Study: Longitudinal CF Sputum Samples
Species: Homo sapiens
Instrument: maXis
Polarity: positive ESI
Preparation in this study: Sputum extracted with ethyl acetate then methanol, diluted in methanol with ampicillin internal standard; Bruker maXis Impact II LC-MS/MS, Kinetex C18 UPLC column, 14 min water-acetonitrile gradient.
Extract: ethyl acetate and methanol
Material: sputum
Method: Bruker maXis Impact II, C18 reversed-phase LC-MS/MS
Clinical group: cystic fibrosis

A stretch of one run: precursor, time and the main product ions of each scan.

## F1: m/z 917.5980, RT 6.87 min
m/z 104.109 | 796; 284.293 | 227; 339.291 | 1715; 340.293 | 413; 419.254 | 460; 438.298 | 2369; 439.301 | 632; 462.298 | 1071; 463.299 | 278; 480.308 | 4333; 481.312 | 1081; 482.359 | 9999; 483.363 | 2223.

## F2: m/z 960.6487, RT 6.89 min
m/z 104.110 | 495; 184.074 | 565; 438.293 | 450; 480.344 | 428; 482.358 | 1036; 483.361 | 241; 504.346 | 224; 522.353 | 9999; 523.357 | 3525; 524.359 | 637.

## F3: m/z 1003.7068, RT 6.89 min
m/z 104.110 | 459; 184.074 | 404; 480.344 | 3313; 481.345 | 994; 482.357 | 6469; 482.577 | 202; 483.362 | 1717; 504.348 | 301; 522.353 | 9999; 523.357 | 2636; 524.358 | 550; 544.331 | 289; 1001.691 | 1442; 1003.705 | 3003.

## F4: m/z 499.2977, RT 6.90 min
m/z 104.110 | 2824; 125.009 | 1122; 184.073 | 5546; 228.985 | 933; 266.278 | 2372; 272.015 | 899; 281.150 | 839; 313.273 | 1593; 357.651 | 1687; 361.268 | 1241; 433.206 | 899; 442.804 | 933; 443.255 | 9999; 446.160 | 796; 451.221 | 1576; 453.226 | 1019; 459.251 | 3064; 469.220 | 1918; 475.209 | 1404; 494.225 | 814; 496.337 | 5771; 497.349 | 865.

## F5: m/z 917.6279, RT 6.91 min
m/z 104.110 | 1106; 184.072 | 503; 240.122 | 265; 257.114 | 270; 318.132 | 292; 337.276 | 233; 339.287 | 939; 438.293 | 1520; 439.298 | 489; 462.296 | 552; 480.341 | 9999; 481.343 | 2580; 482.312 | 263; 482.359 | 3813; 482.423 | 231; 502.336 | 268; 536.272 | 246; 544.323 | 341; 612.415 | 233; 653.554 | 241; 879.403 | 253; 902.388 | 260.

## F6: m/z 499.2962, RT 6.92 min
m/z 104.111 | 2174; 136.932 | 768; 184.076 | 4641; 189.130 | 1174; 210.960 | 880; 226.040 | 776; 253.106 | 854; 266.278 | 1027; 313.269 | 1182; 357.654 | 1018; 361.261 | 958; 369.210 | 906; 441.228 | 1355; 443.253 | 9999; 454.245 | 734; 459.245 | 1915; 469.236 | 1208; 475.213 | 966; 477.770 | 1216; 480.348 | 1346; 484.366 | 828; 496.334 | 1941.

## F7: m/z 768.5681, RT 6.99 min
m/z 97.106 | 291; 147.118 | 308; 164.009 | 238; 184.073 | 9999; 267.263 | 215; 269.227 | 205; 341.304 | 737; 395.311 | 232; 579.520 | 213; 625.500 | 238; 626.528 | 357; 627.533 | 1849; 628.536 | 1054; 629.540 | 313; 631.546 | 265; 710.521 | 409.

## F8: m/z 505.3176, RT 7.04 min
m/z 104.110 | 9999; 125.002 | 886; 184.074 | 4004; 240.100 | 468; 365.305 | 740; 490.365 | 201.

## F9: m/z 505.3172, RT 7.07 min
m/z 86.100 | 695; 104.110 | 9999; 105.114 | 403; 111.119 | 214; 125.004 | 718; 181.025 | 1380; 184.073 | 6313; 240.099 | 2322; 241.104 | 272; 365.304 | 705; 490.355 | 215.

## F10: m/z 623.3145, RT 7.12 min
m/z 104.108 | 591; 203.053 | 1339; 211.098 | 650; 213.122 | 799; 221.061 | 572; 225.111 | 591; 265.009 | 1676; 283.018 | 6586; 284.022 | 611; 300.323 | 572; 341.304 | 7197; 342.304 | 1247; 343.307 | 708; 373.159 | 630; 443.249 | 5634; 461.255 | 4172; 475.984 | 923; 495.744 | 884; 540.002 | 734; 605.303 | 786; 605.342 | 565; 623.311 | 9999.

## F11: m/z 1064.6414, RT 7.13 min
m/z 173.021 | 339; 310.315 | 829; 337.218 | 249; 341.302 | 339; 342.305 | 304; 391.272 | 287; 413.228 | 245; 446.310 | 950; 452.311 | 270; 464.311 | 9999; 465.317 | 3293; 480.293 | 301; 742.572 | 1172; 743.558 | 498; 744.584 | 339; 768.580 | 650; 768.705 | 242; 769.587 | 474; 794.587 | 743; 868.798 | 342; 950.571 | 287; 1027.562 | 270.

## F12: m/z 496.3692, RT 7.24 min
m/z 86.101 | 497; 104.109 | 4050; 125.002 | 906; 127.030 | 540; 129.048 | 1042; 184.074 | 9999; 205.199 | 469; 206.196 | 475; 211.066 | 497; 240.122 | 890; 313.280 | 671; 322.309 | 1937; 331.314 | 966; 353.303 | 8163; 354.307 | 1316; 393.290 | 4055; 394.301 | 518; 403.773 | 818; 452.371 | 1255; 459.212 | 491; 494.354 | 1594; 496.371 | 573.

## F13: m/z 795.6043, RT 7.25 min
m/z 95.088 | 269; 184.074 | 9999; 185.078 | 233; 339.283 | 212; 605.546 | 241; 606.547 | 1474; 607.554 | 1349; 608.547 | 257; 653.549 | 548; 654.567 | 233; 795.601 | 310.

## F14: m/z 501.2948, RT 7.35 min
m/z 111.081 | 274; 120.967 | 258; 145.995 | 424; 175.145 | 272; 195.002 | 505; 195.027 | 239; 308.948 | 432; 337.282 | 244; 341.304 | 1225; 342.308 | 728; 363.283 | 242; 364.973 | 665; 440.256 | 282; 443.252 | 2110; 457.275 | 320; 461.261 | 9999; 462.272 | 426; 465.062 | 250; 472.259 | 345; 477.223 | 443; 494.226 | 288; 495.234 | 644.

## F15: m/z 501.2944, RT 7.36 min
m/z 120.968 | 359; 133.105 | 269; 153.091 | 254; 165.161 | 341; 176.995 | 300; 195.005 | 564; 215.095 | 251; 241.981 | 257; 255.121 | 245; 283.119 | 300; 291.232 | 551; 332.200 | 303; 341.300 | 892; 361.274 | 1660; 371.273 | 279; 406.336 | 285; 443.248 | 1362; 443.427 | 325; 444.295 | 245; 446.287 | 387; 461.263 | 9999; 462.260 | 548.

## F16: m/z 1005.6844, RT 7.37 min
m/z 104.110 | 273; 184.074 | 267; 341.300 | 264; 482.321 | 1012; 506.358 | 260; 524.369 | 9999; 525.372 | 2452; 526.378 | 474; 546.347 | 212.

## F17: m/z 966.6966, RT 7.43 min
m/z 157.131 | 576; 206.076 | 492; 323.250 | 497; 339.287 | 514; 341.305 | 765; 359.260 | 698; 373.190 | 581; 467.348 | 514; 481.937 | 893; 496.349 | 581; 512.185 | 553; 524.370 | 576; 572.316 | 542; 608.430 | 508; 624.302 | 626; 636.364 | 542; 681.445 | 603; 835.599 | 1207; 836.588 | 900; 900.945 | 726; 939.472 | 670; 966.689 | 9999.

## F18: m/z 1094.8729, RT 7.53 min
m/z 429.271 | 257; 490.326 | 365; 550.379 | 330; 604.534 | 360; 605.549 | 1437; 606.552 | 1659; 607.553 | 465; 731.495 | 249; 735.519 | 736; 736.537 | 346; 737.555 | 262; 790.567 | 2268; 791.575 | 1145; 791.677 | 479; 792.572 | 779; 793.600 | 530; 794.600 | 9999; 795.606 | 5742; 796.516 | 474; 796.619 | 3525; 797.607 | 966; 798.646 | 568.

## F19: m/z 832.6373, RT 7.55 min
m/z 104.110 | 713; 184.074 | 523; 473.298 | 2563; 474.300 | 584; 532.370 | 9999; 533.375 | 2678; 534.378 | 518.

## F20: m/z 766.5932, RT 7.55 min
m/z 155.011 | 287; 184.073 | 1529; 294.314 | 1975; 295.319 | 334; 312.324 | 1300; 313.328 | 268; 392.290 | 341; 425.302 | 205; 448.317 | 1205; 449.320 | 288; 466.327 | 9999; 467.329 | 2292; 468.338 | 660; 627.532 | 644; 628.534 | 259.

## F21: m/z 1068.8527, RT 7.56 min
m/z 180.112 | 207; 466.326 | 724; 467.329 | 534; 532.365 | 268; 563.542 | 280; 627.546 | 201; 707.512 | 355; 709.510 | 1427; 710.519 | 519; 764.548 | 367; 766.563 | 474; 768.586 | 9999; 768.698 | 287; 769.588 | 4926; 770.587 | 1701; 771.608 | 436.

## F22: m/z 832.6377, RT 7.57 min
m/z 104.108 | 589; 184.072 | 555; 473.298 | 2481; 474.302 | 615; 530.356 | 807; 531.360 | 280; 532.371 | 9999; 533.376 | 2822; 534.381 | 314.

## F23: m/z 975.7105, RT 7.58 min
m/z 104.109 | 448; 466.330 | 716; 508.374 | 1434; 509.374 | 713; 510.389 | 9999; 511.395 | 2158; 512.397 | 436.

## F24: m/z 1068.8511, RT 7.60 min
m/z 325.121 | 360; 366.136 | 352; 466.327 | 682; 508.379 | 627; 513.411 | 343; 709.521 | 1131; 711.520 | 479; 739.615 | 394; 742.580 | 615; 761.553 | 483; 765.561 | 360; 768.587 | 9999; 768.917 | 415; 769.529 | 839; 769.586 | 6547; 770.591 | 1233; 770.648 | 356; 794.601 | 551; 808.575 | 399; 835.660 | 356; 872.170 | 373; 912.187 | 360.

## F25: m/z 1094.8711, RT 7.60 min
m/z 341.313 | 420; 466.333 | 1246; 488.308 | 425; 508.378 | 531; 530.349 | 734; 605.542 | 923; 649.288 | 425; 735.524 | 803; 736.539 | 817; 737.453 | 379; 737.517 | 402; 742.578 | 462; 743.594 | 563; 769.570 | 379; 790.555 | 983; 791.567 | 1570; 793.576 | 559; 794.604 | 9999; 795.604 | 4741; 796.621 | 3444; 797.614 | 1163; 940.901 | 416.

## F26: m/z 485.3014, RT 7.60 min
m/z 119.087 | 565; 176.995 | 1090; 195.002 | 443; 250.189 | 353; 268.140 | 308; 282.231 | 330; 295.325 | 289; 312.322 | 298; 321.118 | 316; 341.290 | 289; 343.303 | 439; 374.222 | 362; 390.808 | 298; 398.883 | 475; 406.261 | 308; 427.254 | 1058; 445.267 | 9999; 445.316 | 416; 445.546 | 380; 446.266 | 579; 457.282 | 466; 480.248 | 516.

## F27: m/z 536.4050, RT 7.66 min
m/z 86.099 | 660; 104.109 | 9999; 105.113 | 470; 125.002 | 2026; 143.013 | 251; 184.074 | 9809; 185.076 | 629; 240.096 | 246; 536.404 | 6801.

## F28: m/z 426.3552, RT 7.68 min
m/z 85.031 | 9999; 85.054 | 770; 93.072 | 383; 95.090 | 399; 107.088 | 619; 121.104 | 629; 135.118 | 1299; 144.103 | 4365; 149.130 | 655; 153.126 | 327; 163.146 | 482; 190.962 | 315; 241.144 | 383; 247.244 | 619; 255.157 | 555; 265.251 | 370; 269.172 | 298; 283.185 | 348; 297.206 | 578; 367.282 | 1061; 368.286 | 414; 426.354 | 7177.

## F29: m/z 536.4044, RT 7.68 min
m/z 86.100 | 898; 104.109 | 8349; 105.113 | 432; 125.001 | 1517; 184.073 | 9999; 185.079 | 301; 536.403 | 7055.

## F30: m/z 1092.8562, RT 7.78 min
m/z 104.109 | 395; 120.966 | 343; 204.085 | 369; 545.250 | 421; 605.559 | 1080; 606.551 | 1080; 735.536 | 989; 737.530 | 390; 742.567 | 525; 790.569 | 2077; 791.577 | 946; 791.649 | 447; 792.568 | 733; 792.839 | 364; 794.601 | 9999; 795.606 | 4716; 796.525 | 382; 796.623 | 2690; 797.607 | 1128; 822.617 | 442; 850.532 | 403; 877.350 | 347.

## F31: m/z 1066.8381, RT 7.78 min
m/z 120.081 | 388; 204.078 | 308; 339.275 | 416; 437.941 | 531; 439.329 | 300; 531.726 | 460; 577.505 | 399; 602.480 | 416; 603.552 | 439; 627.522 | 483; 709.519 | 531; 710.512 | 539; 715.447 | 348; 764.542 | 727; 767.580 | 591; 768.581 | 9999; 769.595 | 4587; 770.585 | 1290; 770.658 | 547; 771.594 | 316; 776.572 | 340; 794.588 | 288.

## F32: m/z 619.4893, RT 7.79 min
m/z 104.105 | 499; 105.070 | 599; 111.119 | 599; 150.028 | 685; 162.078 | 521; 165.092 | 514; 173.061 | 535; 177.114 | 656; 184.069 | 535; 221.083 | 685; 301.318 | 521; 319.123 | 585; 321.240 | 9999; 321.311 | 991; 322.242 | 2654; 323.222 | 685; 339.086 | 606; 355.210 | 578; 385.232 | 514; 431.199 | 984; 456.984 | 563; 540.022 | 514.

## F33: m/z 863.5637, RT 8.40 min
m/z 125.098 | 744; 157.085 | 535; 184.073 | 3149; 211.135 | 523; 284.020 | 569; 294.169 | 622; 361.275 | 488; 388.296 | 604; 389.301 | 535; 428.367 | 947; 500.380 | 558; 599.492 | 697; 601.517 | 1644; 602.518 | 1162; 603.538 | 9999; 604.535 | 4235; 605.539 | 2602; 606.556 | 511; 607.553 | 761; 679.586 | 546; 721.642 | 883; 794.609 | 494.

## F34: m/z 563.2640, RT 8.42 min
m/z 86.098 | 719; 98.986 | 406; 104.109 | 9999; 105.112 | 767; 118.102 | 224; 125.003 | 898; 146.986 | 395; 181.029 | 313; 184.075 | 8564; 185.077 | 504; 253.943 | 272; 339.235 | 213; 463.370 | 239; 501.329 | 3527; 501.575 | 208; 502.333 | 2671; 503.347 | 355; 504.246 | 497; 504.348 | 243; 546.414 | 364; 560.411 | 276; 563.263 | 7880.

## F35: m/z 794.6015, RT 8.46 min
m/z 86.099 | 259; 146.983 | 1140; 184.074 | 9999; 185.077 | 445; 589.552 | 1053; 590.556 | 456; 605.547 | 815; 606.551 | 892; 607.554 | 363; 611.536 | 630; 612.539 | 213; 653.552 | 297; 731.498 | 283; 732.499 | 242; 735.527 | 4419; 736.530 | 2014; 737.539 | 833; 738.544 | 251; 790.571 | 262; 794.600 | 5541.

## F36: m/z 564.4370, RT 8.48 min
m/z 86.099 | 388; 104.110 | 9784; 105.112 | 486; 125.002 | 2436; 181.026 | 284; 184.074 | 9999; 185.077 | 705; 240.097 | 273; 562.422 | 251; 564.436 | 5825.

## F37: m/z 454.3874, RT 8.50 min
m/z 81.072 | 467; 83.090 | 406; 85.031 | 9999; 86.035 | 268; 93.072 | 398; 100.104 | 334; 109.101 | 348; 110.104 | 271; 111.118 | 375; 121.098 | 367; 127.112 | 367; 144.103 | 2632; 149.137 | 276; 153.126 | 282; 164.985 | 268; 223.209 | 320; 255.161 | 436; 293.281 | 428; 353.257 | 317; 395.316 | 964; 396.319 | 337; 454.387 | 9106.

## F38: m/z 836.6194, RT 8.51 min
m/z 146.982 | 1836; 184.074 | 9999; 361.272 | 2326; 362.272 | 606; 474.365 | 574; 575.500 | 903; 577.514 | 877; 631.572 | 632; 651.523 | 839; 652.592 | 1315; 653.546 | 1791; 654.551 | 457; 693.612 | 440; 695.630 | 674; 773.516 | 553; 776.590 | 1736; 777.541 | 1157; 778.549 | 640; 778.600 | 525; 779.577 | 478; 834.598 | 741; 836.608 | 3462.

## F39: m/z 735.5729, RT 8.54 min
m/z 184.074 | 6606; 185.078 | 473; 361.274 | 257; 379.281 | 9999; 380.284 | 2136; 381.289 | 332; 591.557 | 205.

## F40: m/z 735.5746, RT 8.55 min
m/z 184.074 | 9999; 185.077 | 790; 339.290 | 231; 361.276 | 596; 379.279 | 9189; 380.284 | 1553; 381.289 | 245; 591.556 | 318; 592.577 | 301; 735.566 | 392.

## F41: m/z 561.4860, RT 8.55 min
m/z 81.073 | 527; 86.101 | 2114; 98.987 | 485; 104.110 | 9999; 104.143 | 490; 105.108 | 648; 125.003 | 2179; 131.074 | 463; 135.117 | 1031; 149.110 | 458; 179.177 | 601; 184.073 | 9828; 185.072 | 523; 205.194 | 476; 240.094 | 592; 245.224 | 481; 263.236 | 685; 321.241 | 453; 477.233 | 458; 501.321 | 444; 502.332 | 611; 561.487 | 944.

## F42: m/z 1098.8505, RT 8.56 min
m/z 184.079 | 309; 429.177 | 309; 577.521 | 356; 605.550 | 372; 683.500 | 859; 684.495 | 347; 709.505 | 667; 709.536 | 726; 710.522 | 475; 742.570 | 1193; 743.526 | 503; 743.585 | 792; 744.586 | 314; 765.557 | 567; 766.580 | 522; 768.586 | 9999; 769.591 | 4089; 769.710 | 314; 770.597 | 2059; 771.612 | 342; 794.602 | 1153; 795.603 | 389.

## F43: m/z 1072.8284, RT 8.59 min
m/z 586.429 | 729; 627.620 | 575; 683.498 | 2018; 700.481 | 818; 711.511 | 778; 739.532 | 656; 742.570 | 9999; 743.580 | 3613; 744.574 | 2033; 758.528 | 915; 765.550 | 608; 768.591 | 2641; 769.528 | 632; 769.587 | 2042; 790.061 | 632; 794.612 | 956; 796.613 | 1305; 810.592 | 697; 822.582 | 713; 828.664 | 616; 874.658 | 600; 1070.703 | 665.

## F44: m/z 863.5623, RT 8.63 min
m/z 163.149 | 493; 184.076 | 7016; 185.074 | 1032; 224.105 | 601; 263.056 | 505; 263.238 | 794; 266.261 | 499; 317.088 | 493; 337.280 | 505; 339.295 | 567; 341.304 | 1305; 388.297 | 522; 601.511 | 1208; 602.524 | 2257; 603.534 | 9999; 604.538 | 3488; 605.550 | 3112; 606.564 | 856; 717.538 | 567; 746.635 | 590; 749.548 | 539; 761.682 | 516.

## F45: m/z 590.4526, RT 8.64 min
m/z 81.073 | 319; 86.101 | 957; 95.088 | 242; 97.104 | 320; 98.988 | 256; 104.110 | 9999; 105.112 | 861; 109.104 | 244; 125.003 | 1219; 184.074 | 8378; 185.075 | 659; 199.033 | 231; 240.102 | 253; 572.447 | 210; 573.447 | 244; 588.435 | 1454; 590.451 | 7128.

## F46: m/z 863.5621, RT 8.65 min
m/z 135.120 | 1443; 137.134 | 653; 161.132 | 653; 163.142 | 696; 184.074 | 4853; 191.178 | 704; 205.196 | 754; 237.111 | 818; 239.230 | 732; 265.252 | 897; 339.292 | 1350; 341.293 | 704; 361.272 | 1235; 385.180 | 704; 601.517 | 3181; 602.516 | 2103; 603.534 | 9999; 604.541 | 4436; 605.537 | 1816; 606.554 | 1220; 721.633 | 797; 795.107 | 804.

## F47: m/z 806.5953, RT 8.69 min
m/z 120.082 | 441; 146.983 | 833; 184.073 | 9999; 185.081 | 508; 337.268 | 365; 339.285 | 479; 361.269 | 1366; 363.287 | 417; 389.302 | 782; 390.304 | 523; 418.301 | 396; 446.344 | 417; 467.359 | 415; 603.527 | 713; 605.544 | 635; 606.548 | 472; 625.519 | 1583; 665.584 | 487; 749.500 | 1000; 750.523 | 417; 803.652 | 367; 804.632 | 369.

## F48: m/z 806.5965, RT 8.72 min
m/z 109.103 | 435; 121.108 | 419; 131.094 | 316; 146.984 | 965; 184.073 | 9999; 185.076 | 397; 361.272 | 1352; 362.276 | 498; 363.296 | 334; 382.278 | 325; 387.292 | 460; 389.298 | 569; 446.340 | 744; 603.531 | 390; 605.535 | 325; 620.560 | 300; 625.513 | 1349; 626.545 | 307; 749.522 | 1225; 750.511 | 630; 751.522 | 460; 803.680 | 338.

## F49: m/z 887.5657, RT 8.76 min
m/z 120.090 | 532; 175.144 | 909; 184.074 | 5922; 186.075 | 634; 267.270 | 925; 269.222 | 640; 283.019 | 2531; 339.298 | 608; 341.301 | 5444; 342.305 | 1102; 361.268 | 855; 362.272 | 833; 395.313 | 532; 605.560 | 570; 625.506 | 1188; 626.516 | 1139; 627.530 | 9999; 628.537 | 3676; 629.551 | 2795; 630.553 | 1108; 697.565 | 565; 884.735 | 581.

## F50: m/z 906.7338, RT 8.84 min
m/z 184.074 | 9999; 184.142 | 397; 185.077 | 327; 283.018 | 2342; 311.175 | 324; 340.298 | 312; 341.217 | 316; 341.301 | 324; 465.359 | 308; 525.442 | 374; 605.538 | 412; 627.535 | 3078; 628.535 | 466; 629.546 | 2073; 630.564 | 482; 631.557 | 397; 640.838 | 362; 787.615 | 366; 817.450 | 377; 903.691 | 736; 904.703 | 563; 906.728 | 520.

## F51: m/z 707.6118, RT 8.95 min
m/z 85.104 | 372; 97.069 | 365; 182.167 | 290; 184.074 | 9999; 185.075 | 1398; 239.238 | 365; 280.271 | 483; 282.288 | 299; 308.300 | 415; 339.287 | 1272; 340.295 | 2009; 341.292 | 1154; 364.258 | 413; 365.253 | 348; 365.301 | 9101; 366.305 | 2656; 367.326 | 333; 377.237 | 753; 397.268 | 321; 563.535 | 2390; 564.540 | 1284; 565.538 | 778.

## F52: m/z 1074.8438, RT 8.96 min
m/z 138.056 | 204; 164.992 | 212; 389.188 | 278; 605.546 | 214; 683.497 | 653; 684.472 | 284; 740.549 | 441; 742.569 | 9999; 743.576 | 3994; 744.578 | 1021; 769.576 | 296; 770.586 | 311.

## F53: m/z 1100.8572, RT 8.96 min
m/z 339.287 | 320; 361.263 | 369; 447.317 | 252; 496.365 | 273; 709.512 | 723; 710.507 | 395; 711.522 | 491; 742.569 | 309; 743.567 | 351; 756.545 | 447; 764.561 | 471; 765.560 | 457; 766.556 | 322; 768.508 | 320; 768.590 | 9999; 769.589 | 5458; 770.603 | 3188; 771.604 | 931; 772.608 | 515; 794.604 | 772; 795.603 | 429; 796.614 | 520.

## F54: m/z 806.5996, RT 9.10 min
m/z 146.982 | 1389; 184.074 | 9999; 185.077 | 363; 337.271 | 351; 339.287 | 376; 361.268 | 2152; 385.270 | 512; 386.279 | 421; 387.289 | 308; 389.307 | 440; 446.337 | 600; 603.528 | 401; 605.554 | 984; 619.535 | 574; 625.512 | 1280; 627.526 | 920; 665.569 | 345; 667.593 | 507; 749.508 | 1611; 750.516 | 324; 751.507 | 687; 803.676 | 426.

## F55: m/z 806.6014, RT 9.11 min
m/z 86.101 | 342; 119.088 | 258; 146.982 | 1133; 164.008 | 338; 164.990 | 310; 184.074 | 9999; 185.075 | 937; 186.079 | 390; 203.179 | 330; 337.269 | 305; 361.272 | 1937; 389.304 | 547; 446.338 | 479; 603.533 | 676; 623.496 | 285; 625.512 | 1460; 626.517 | 483; 627.534 | 609; 749.505 | 813; 750.519 | 330; 751.518 | 540; 804.675 | 297.

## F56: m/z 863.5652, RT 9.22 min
m/z 123.082 | 735; 146.984 | 1299; 152.154 | 690; 163.145 | 754; 178.120 | 990; 179.105 | 908; 184.075 | 9999; 326.996 | 735; 337.288 | 726; 389.302 | 1534; 437.184 | 726; 497.267 | 681; 501.485 | 672; 601.519 | 4794; 603.535 | 7348; 604.542 | 2289; 605.543 | 2062; 606.548 | 1090; 648.636 | 790; 719.636 | 990; 747.622 | 1099; 802.587 | 735.

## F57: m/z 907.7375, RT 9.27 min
m/z 164.994 | 337; 184.074 | 9999; 184.143 | 673; 185.082 | 603; 201.149 | 603; 204.116 | 415; 253.102 | 438; 283.017 | 1276; 283.995 | 341; 342.306 | 321; 547.343 | 364; 627.526 | 1385; 628.535 | 493; 629.544 | 544; 630.537 | 407; 630.581 | 603; 647.485 | 392; 650.529 | 431; 903.711 | 395; 904.705 | 665; 905.724 | 1330; 907.744 | 513.

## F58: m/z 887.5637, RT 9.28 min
m/z 95.091 | 848; 111.121 | 643; 184.073 | 9999; 185.079 | 455; 191.147 | 397; 201.165 | 384; 267.264 | 544; 269.226 | 464; 269.697 | 478; 283.017 | 973; 341.304 | 1214; 341.363 | 370; 342.311 | 732; 625.507 | 491; 626.522 | 562; 627.532 | 4738; 628.493 | 370; 628.533 | 1482; 629.547 | 1209; 741.848 | 446; 884.743 | 669; 885.745 | 571.

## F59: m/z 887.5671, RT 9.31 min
m/z 137.064 | 846; 151.150 | 493; 184.075 | 9999; 185.077 | 586; 199.124 | 557; 265.249 | 603; 283.018 | 1032; 284.026 | 736; 339.287 | 1003; 341.300 | 2208; 342.307 | 655; 390.311 | 684; 605.566 | 539; 625.512 | 991; 627.528 | 4370; 628.543 | 840; 629.543 | 1693; 630.547 | 586; 630.588 | 568; 772.616 | 673; 823.468 | 562; 858.130 | 528.

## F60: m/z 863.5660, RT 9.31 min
m/z 95.088 | 786; 184.073 | 9999; 184.102 | 690; 185.074 | 889; 186.078 | 964; 187.089 | 718; 243.127 | 567; 312.012 | 608; 340.281 | 1039; 341.308 | 786; 361.279 | 554; 387.287 | 786; 388.291 | 765; 390.309 | 574; 601.505 | 1442; 602.512 | 1128; 603.531 | 4941; 604.540 | 1107; 605.544 | 2802; 675.522 | 814; 803.534 | 998; 808.596 | 608.
